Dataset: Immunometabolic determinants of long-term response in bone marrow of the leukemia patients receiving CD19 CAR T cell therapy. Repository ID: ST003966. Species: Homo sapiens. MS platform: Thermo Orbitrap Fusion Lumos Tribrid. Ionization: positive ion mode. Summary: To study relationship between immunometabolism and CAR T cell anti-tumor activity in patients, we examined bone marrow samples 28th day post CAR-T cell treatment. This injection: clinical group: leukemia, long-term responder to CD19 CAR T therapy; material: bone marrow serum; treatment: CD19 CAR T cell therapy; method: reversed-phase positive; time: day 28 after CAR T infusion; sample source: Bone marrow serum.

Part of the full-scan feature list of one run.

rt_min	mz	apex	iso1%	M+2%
5.93	293.1913	6.9e5	-	-
5.93	207.1128	6.7e5	-	-
5.93	122.0964	5.8e5	-	-
5.93	284.2069	5.4e5	12	-
5.94	316.2120	7.5e5	-	-
5.95	467.1769	1.8e6	21	-
5.95	130.0079	9.7e5	-	-
5.95	157.0835	7.1e5	-	-
5.96	577.5141	8.3e5	-	-
5.96	130.9664	6.8e5	-	-
5.96	577.7144	6.7e5	-	-
5.96	189.9970	5.6e5	-	-
5.98	143.0395	8.3e5	-	-
5.99	145.0352	7.3e5	-	-
5.99	158.1176	5.3e5	-	-
6.00	137.9871	2.1e6	-	-
6.00	130.1590	1.4e6	-	-
6.00	139.9874	5.3e5	14	-
6.02	261.1446	2.1e6	-	-
6.02	709.9346	1.9e6	-	-
6.02	710.0777	1.9e6	-	-
6.02	828.0887	1.8e6	80	-
6.02	710.2210	1.6e6	-	-
6.02	709.7910	1.3e6	-	-
6.02	827.9217	1.1e6	159	-
6.02	181.0836	1.1e6	-	-
6.02	710.3642	8.1e5	-	-
6.02	141.0910	7.0e5	-	-
6.02	709.6480	6.7e5	-	-
6.03	140.9820	1.2e6	-	-
6.03	126.1364	9.7e5	10	-
6.04	130.1590	2.9e6	-	-
6.04	114.0913	2.5e6	-	-
6.05	484.2094	1.8e6	49	-
6.05	905.4830	1.7e6	45	-
6.05	645.3314	1.6e6	33	-
6.05	323.1421	1.1e6	37	-
6.05	130.0079	1.0e6	-	-
6.05	130.9664	6.5e5	-	-
6.05	464.2357	5.2e5	51	-
6.06	315.1488	5.9e5	47	-
6.07	141.9586	8.3e5	-	-
6.08	113.9637	2.2e6	-	-
6.10	824.3053	8.8e5	34	-
6.11	140.9820	1.2e6	-	-
6.11	130.0079	9.1e5	-	-
6.11	141.9586	8.2e5	-	-
6.11	599.3904	5.5e5	-	-
6.13	283.1752	2.2e6	12	-
6.13	300.2015	1.9e6	14	-
6.13	305.1573	8.9e5	-	-
6.14	139.9874	5.3e5	-	-
6.14	247.1442	4.2e6	15	-
6.14	188.0707	2.2e6	12	-
6.15	295.1291	1.8e6	-	-
6.16	125.9862	1.5e6	-	-
6.16	128.9508	1.2e6	-	-
6.17	650.3141	1.2e6	33	-
6.18	246.1700	6.0e5	-	-
6.19	140.9820	1.1e6	-	-
6.19	126.1364	1.0e6	-	-
6.20	300.1991	2.6e6	30	-
6.20	584.1164	1.3e6	-	-
6.20	599.3902	9.3e5	46	-
6.21	715.5623	1.3e6	-	-
6.21	715.3613	1.2e6	-	-
6.21	715.7627	9.7e5	-	-
6.21	584.3166	9.5e5	-	-
6.21	715.1613	7.6e5	-	-
6.21	583.9160	7.2e5	-	-
6.21	729.8932	7.0e5	-	-
6.21	893.9499	6.7e5	85	-
6.21	584.5173	6.6e5	-	-
6.21	715.9633	6.5e5	-	-
6.23	552.5027	6.8e5	-	-
6.23	552.7033	5.4e5	-	-
6.24	272.1857	1.0e6	-	-
6.25	536.2715	2.7e6	32	-
6.25	953.5134	2.5e6	132	-
6.25	122.0964	6.5e5	-	-
6.26	766.4077	2.3e6	23	-
6.26	1172.2549	1.1e6	126	-
6.26	766.9083	1.0e6	50	-
6.26	766.1572	1.0e6	148	-
6.26	712.7416	7.6e5	-	-
6.26	890.9249	7.5e5	-	-
6.26	806.9198	7.1e5	74	-
6.26	712.9416	6.6e5	-	-
6.26	890.6754	6.3e5	70	-
6.26	713.3425	5.4e5	-	-
6.28	344.2279	2.6e6	12	-
6.28	327.2015	1.3e6	-	-
6.28	196.0848	1.2e6	-	-
6.28	138.0662	8.6e5	-	-
6.28	344.0469	6.2e5	-	-
6.29	197.1284	1.1e6	-	-
6.31	141.9586	9.0e5	-	-
6.32	311.8863	2.1e6	-	-
6.32	762.1755	1.5e6	-	-
6.32	633.7569	1.4e6	110	-
6.32	626.2745	8.9e5	-	-
6.32	422.8405	7.5e5	94	-
6.32	188.9978	6.8e5	-	-
6.32	358.2071	5.8e5	-	-
6.33	622.7647	4.3e6	60	-
6.33	420.5006	3.8e6	106	-
6.33	630.2470	3.0e6	83	-
6.33	625.7731	2.6e6	-	-
6.33	158.0029	2.5e6	-	-
6.33	762.3767	2.4e6	-	-
6.33	128.9507	1.5e6	-	-
6.33	761.9760	1.5e6	-	-
6.33	594.7864	1.5e6	-	-
6.33	126.1365	1.4e6	-	-
6.33	410.8499	1.4e6	59	-
6.33	410.1862	1.4e6	-	-
6.33	417.5023	1.4e6	-	-
6.33	140.9820	1.2e6	16	-
6.33	952.4685	1.0e6	88	-
6.33	130.9664	9.0e5	-	-
6.33	150.9470	8.2e5	-	-
6.33	653.7284	7.8e5	-	-
6.33	645.7444	7.5e5	-	-
6.33	161.0028	6.8e5	-	-
6.33	151.0756	6.7e5	-	-
6.33	123.0403	6.1e5	-	-
6.33	183.1017	5.6e5	-	-
6.33	625.7486	5.4e5	-	-
6.34	645.3314	3.3e6	39	-
6.34	686.8078	2.3e6	51	-
6.34	574.2942	1.7e6	24	-
6.34	697.7760	1.3e6	-	-
6.34	445.2517	1.3e6	-	-
6.34	500.2718	1.2e6	-	-
6.34	130.0079	9.6e5	-	-
6.34	347.8992	6.6e5	-	-
6.34	468.8530	5.3e5	-	-
6.34	762.7772	5.2e5	-	-
6.35	361.4844	2.8e6	-	-
6.35	541.7228	2.6e6	65	-
6.35	521.7492	2.1e6	51	-
6.35	353.4909	1.8e6	57	-
6.35	758.4158	1.3e6	-	-
6.35	362.1517	7.5e5	-	-
6.35	762.5771	7.5e5	-	-
6.36	512.9018	1.1e6	66	-
6.36	350.2070	7.6e5	-	-
6.37	125.0597	1.4e6	-	-
6.37	138.9860	9.4e5	-	-
6.39	416.2280	8.0e5	-	-
6.40	496.5467	2.6e6	61	-
6.40	376.9069	1.8e6	-	-
6.40	754.2934	1.6e6	117	-
6.40	376.6559	1.5e6	69	-
6.40	143.0396	1.4e6	-	-
6.40	503.1976	1.3e6	141	-
6.40	128.9507	1.3e6	-	-
6.40	164.9940	1.3e6	-	-
6.40	145.0352	1.1e6	-	-
6.40	140.9820	1.1e6	-	-
6.40	378.1478	9.4e5	-	-
6.40	172.9770	6.8e5	-	-
6.40	155.1067	6.2e5	-	-
6.40	509.8657	3.8e6	68	-
6.40	388.2541	2.9e6	-	-
6.40	497.2110	2.4e6	90	-
6.40	645.3315	2.1e6	-	-
6.40	764.2945	2.0e6	72	-
6.40	380.6490	1.5e6	-	-
6.40	766.2834	1.4e6	86	-
6.40	763.2952	1.2e6	88	-
6.40	183.3319	1.2e6	-	-
6.40	183.4573	1.0e6	-	-
6.40	445.2519	9.7e5	-	-
6.40	574.2953	9.5e5	-	-
6.40	758.4140	9.0e5	-	-
6.40	783.2686	8.0e5	-	-
6.40	771.2795	7.8e5	-	-
6.40	371.2276	7.6e5	-	-
6.40	380.3975	7.5e5	-	-
6.40	183.3368	7.4e5	-	-
6.40	111.0202	5.7e5	-	-
6.40	192.9899	5.7e5	-	-
6.41	257.1624	8.6e5	-	-
6.41	791.2519	7.5e5	-	-
6.43	287.1003	2.2e6	-	-
6.43	130.0498	1.1e6	-	-
6.45	160.1332	6.4e5	-	-
6.45	402.2334	5.5e5	-	-
6.46	114.0913	9.2e5	-	-
6.46	140.9820	8.0e5	-	-
6.46	138.0914	7.2e5	-	-
6.47	951.4048	1.9e6	49	-
6.47	128.9507	1.1e6	-	-
6.49	471.2238	6.0e5	-	-
6.50	749.3825	3.2e6	41	9
6.50	765.3411	2.4e6	37	-
6.51	819.8230	3.7e6	85	-
6.51	839.7962	3.0e6	76	-
6.51	560.2004	2.3e6	70	-
